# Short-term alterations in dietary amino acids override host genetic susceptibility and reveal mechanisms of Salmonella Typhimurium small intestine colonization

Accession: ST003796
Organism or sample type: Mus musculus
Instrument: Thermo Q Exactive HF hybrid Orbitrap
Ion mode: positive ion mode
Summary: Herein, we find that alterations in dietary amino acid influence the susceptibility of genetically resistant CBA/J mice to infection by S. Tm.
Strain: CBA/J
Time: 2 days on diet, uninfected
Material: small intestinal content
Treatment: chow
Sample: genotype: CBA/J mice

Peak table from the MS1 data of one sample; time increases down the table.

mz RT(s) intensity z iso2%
280.1390 445 1.6e6 1 -
189.0982 445 5.3e5 - -
176.0918 445 4.8e5 - -
388.2187 445 9.0e5 1 -
636.3479 445 6.9e5 1 -
389.2391 445 5.2e5 1 -
288.1553 446 3.9e5 1 -
148.0427 446 7.1e5 - -
233.1244 446 4.0e5 1 -
262.1284 446 3.9e5 - -
373.2807 446 4.4e5 1 -
302.0982 446 1.0e6 1 -
343.1974 447 6.8e5 - -
433.1928 448 8.2e5 - -
793.9319 448 4.4e5 - -
562.2254 448 3.8e5 1 -
256.0927 448 3.0e6 - -
236.1757 448 1.6e6 1 -
329.1818 448 1.5e6 1 -
196.1081 448 6.1e5 1 -
278.1233 448 5.5e5 - -
243.1564 448 5.2e5 1 -
76.0394 449 1.4e6 - -
307.0998 449 1.3e6 1 -
276.1189 449 1.0e6 1 -
794.4335 449 3.9e5 2 -
200.1758 449 1.3e6 1 -
254.0771 449 7.4e5 1 -
1044.5354 449 5.6e5 1 -
304.1502 449 2.4e6 1 -
214.0823 449 1.7e6 1 -
216.1344 449 1.5e6 1 -
702.3566 449 7.9e5 - -
368.1451 449 6.9e5 1 -
807.8986 449 6.2e5 2 -
274.1032 449 6.1e5 1 -
228.1707 450 4.6e5 1 -
333.1766 450 6.5e5 - -
230.1136 450 1.7e6 1 -
246.1085 450 1.1e6 1 -
560.3190 450 9.9e5 1 -
264.1012 450 6.8e5 - -
320.1815 451 7.3e5 1 -
375.1871 451 6.6e5 1 -
310.1396 451 6.3e5 1 -
347.1560 451 5.4e5 1 -
246.1448 452 1.8e6 1 -
401.2869 452 1.3e6 1 -
345.1767 452 4.1e5 1 -
174.0762 452 1.4e6 - -
252.1706 453 8.4e5 1 -
403.1757 453 4.3e5 - -
645.3715 453 3.7e5 - -
204.0980 453 5.8e5 - -
341.1818 453 1.2e6 1 -
305.0842 454 2.3e6 1 -
300.1288 454 1.1e6 1 -
357.1766 454 8.1e5 1 -
667.3405 454 5.2e5 1 -
293.1130 454 1.4e6 1 -
272.1352 454 9.0e5 - -
311.1236 454 4.8e5 1 -
301.1505 455 6.6e5 1 -
575.3298 455 4.0e5 1 -
830.7150 455 4.8e5 3 -
383.2035 455 1.6e6 1 4
659.3612 455 9.0e5 2 -
194.1024 455 4.2e5 - -
254.1134 456 9.0e5 1 -
388.2187 456 7.0e5 1 -
365.1389 456 1.7e6 1 5
233.1132 456 1.7e6 1 -
181.1335 456 2.1e6 1 -
211.1190 456 5.1e5 1 -
274.1395 456 4.8e5 - -
815.3863 457 9.5e5 1 -
389.2391 457 4.7e5 1 -
499.2661 457 2.0e6 1 4
269.1607 457 1.9e6 1 -
215.1027 458 4.9e5 - -
408.1968 458 4.4e5 2 -
360.1875 458 6.6e5 1 -
453.2818 458 5.1e5 1 -
440.2502 458 5.0e5 1 -
361.1715 458 8.0e5 - -
198.0431 458 6.3e5 - -
188.0918 458 6.1e5 - -
291.1549 459 4.4e5 - -
518.8054 459 1.4e6 2 -
437.2648 459 1.1e6 2 -
357.1402 459 4.9e5 - -
253.0931 460 5.4e5 - -
290.1233 460 4.3e5 - -
875.5286 460 3.9e5 - -
559.3812 460 9.8e5 1 7
600.3350 460 5.8e5 1 -
545.2564 460 4.4e5 - -
370.1971 460 4.2e5 - -
265.0853 460 2.3e6 1 -
374.1821 460 9.0e5 - -
